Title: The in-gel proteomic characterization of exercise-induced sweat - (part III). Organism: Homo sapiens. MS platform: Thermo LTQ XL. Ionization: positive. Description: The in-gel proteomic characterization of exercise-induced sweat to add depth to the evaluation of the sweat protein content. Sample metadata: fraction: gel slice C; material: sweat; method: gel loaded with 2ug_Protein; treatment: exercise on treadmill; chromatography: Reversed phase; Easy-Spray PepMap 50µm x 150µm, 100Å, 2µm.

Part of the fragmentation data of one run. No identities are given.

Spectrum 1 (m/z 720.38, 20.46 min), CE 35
258.23(41)
276.27(31)
314.12(44)
344.17(15)
389.27(32)
399.06(27)
409.15(30)
427.23(68)
445.13(19)
490.42(47)
538.15(47)
556.35(51)
573.72(27)
574.44(21)
591.42(87)
640.39(21)
658.56(25)
666.42(17)
676.54(20)
684.41(112)
702.36(999)
703.34(20)

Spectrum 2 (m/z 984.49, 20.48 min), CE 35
376.14(161)
389.22(237)
490.35(267)
542.19(205)
560.23(251)
572.20(141)
578.28(173)
591.42(657)
655.40(278)
673.32(846)
691.31(573)
702.39(128)
709.29(129)
720.47(331)
784.43(220)
802.38(638)
820.36(572)
838.48(136)
922.46(282)
940.52(641)
948.49(230)
966.54(999)

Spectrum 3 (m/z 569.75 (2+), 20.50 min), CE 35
178.03(40)
289.18(130)
321.02(150)
388.30(182)
400.90(127)
422.23(69)
453.02(37)
501.40(98)
506.87(90)
515.37(208)
515.98(114)
533.12(48)
551.20(87)
552.14(203)
560.96(999)
588.44(285)
717.45(211)
800.51(92)
801.46(37)
818.53(531)
819.64(103)
850.30(38)

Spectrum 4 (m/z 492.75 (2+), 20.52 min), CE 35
174.06(13)
192.06(10)
193.18(12)
237.10(393)
265.00(209)
276.25(12)
394.15(39)
442.31(18)
474.36(15)
475.03(57)
482.85(12)
483.74(157)
591.35(145)
702.47(55)
720.38(999)
721.44(23)
820.45(11)
838.34(10)
883.52(24)

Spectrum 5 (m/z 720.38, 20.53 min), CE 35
258.18(40)
276.18(38)
313.97(37)
389.21(37)
399.14(25)
409.09(25)
427.10(72)
490.35(51)
538.28(46)
556.16(56)
574.37(31)
590.58(20)
591.54(94)
646.29(33)
647.03(34)
658.47(21)
666.45(21)
676.47(20)
684.43(110)
688.40(31)
702.34(999)
703.39(25)

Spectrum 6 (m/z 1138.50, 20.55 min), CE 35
570.51(16)
571.45(18)
588.39(207)
715.19(16)
733.29(17)
741.15(15)
818.59(25)
832.28(18)
978.44(22)
1012.42(27)
1029.55(29)
1030.69(25)
1047.54(274)
1077.52(23)
1094.58(82)
1102.60(15)
1103.60(87)
1104.58(90)
1108.58(19)
1120.05(70)
1120.83(482)
1121.63(999)

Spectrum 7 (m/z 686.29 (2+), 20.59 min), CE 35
262.19(104)
333.22(139)
404.25(162)
502.20(152)
520.21(99)
532.35(86)
541.82(151)
606.43(433)
615.29(999)
615.93(70)
662.34(95)
668.56(210)
677.35(451)
852.42(702)
968.32(120)
981.43(426)
1021.36(79)
1039.41(189)
1082.52(512)
1092.51(86)
1110.45(232)
1225.39(182)

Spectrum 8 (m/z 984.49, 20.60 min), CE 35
376.19(154)
389.37(162)
394.15(128)
490.35(228)
542.24(170)
560.16(275)
578.21(166)
591.33(589)
655.21(280)
673.33(710)
691.31(515)
709.29(155)
720.40(291)
784.42(158)
802.34(565)
820.34(484)
838.47(157)
922.50(226)
940.52(563)
948.51(191)
965.36(341)
966.46(999)

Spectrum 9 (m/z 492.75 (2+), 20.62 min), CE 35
192.14(13)
193.16(12)
237.07(413)
265.03(198)
276.16(12)
394.26(30)
442.38(16)
474.16(29)
475.04(70)
483.73(179)
591.34(142)
702.41(50)
720.42(999)
721.41(34)
820.37(20)
838.33(18)
883.61(24)

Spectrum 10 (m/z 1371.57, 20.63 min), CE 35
631.22(275)
692.33(303)
706.19(230)
803.37(182)
822.48(178)
835.45(217)
852.38(655)
950.46(384)
968.34(351)
981.51(188)
1021.43(646)
1039.38(601)
1082.51(425)
1092.41(462)
1110.54(466)
1207.43(178)
1225.44(823)
1229.55(668)
1280.57(465)
1336.62(198)
1353.65(999)
1354.61(572)

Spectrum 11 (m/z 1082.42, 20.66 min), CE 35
404.24(120)
449.13(195)
515.40(113)
520.20(107)
546.16(128)
631.31(155)
692.48(217)
705.71(111)
706.45(183)
732.29(404)
733.30(103)
750.33(274)
803.29(420)
821.31(202)
835.25(190)
852.42(999)
918.37(341)
936.32(556)
991.55(224)
1038.43(524)
1064.54(539)
1065.43(405)

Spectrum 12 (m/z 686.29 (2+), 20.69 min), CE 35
262.06(94)
333.17(135)
391.14(78)
404.26(177)
502.26(166)
520.21(78)
532.41(81)
541.84(117)
606.39(433)
615.41(999)
662.31(100)
668.49(185)
677.32(383)
852.41(675)
968.33(116)
981.44(414)
1021.41(73)
1039.36(158)
1082.48(458)
1092.49(97)
1110.37(254)
1225.37(176)
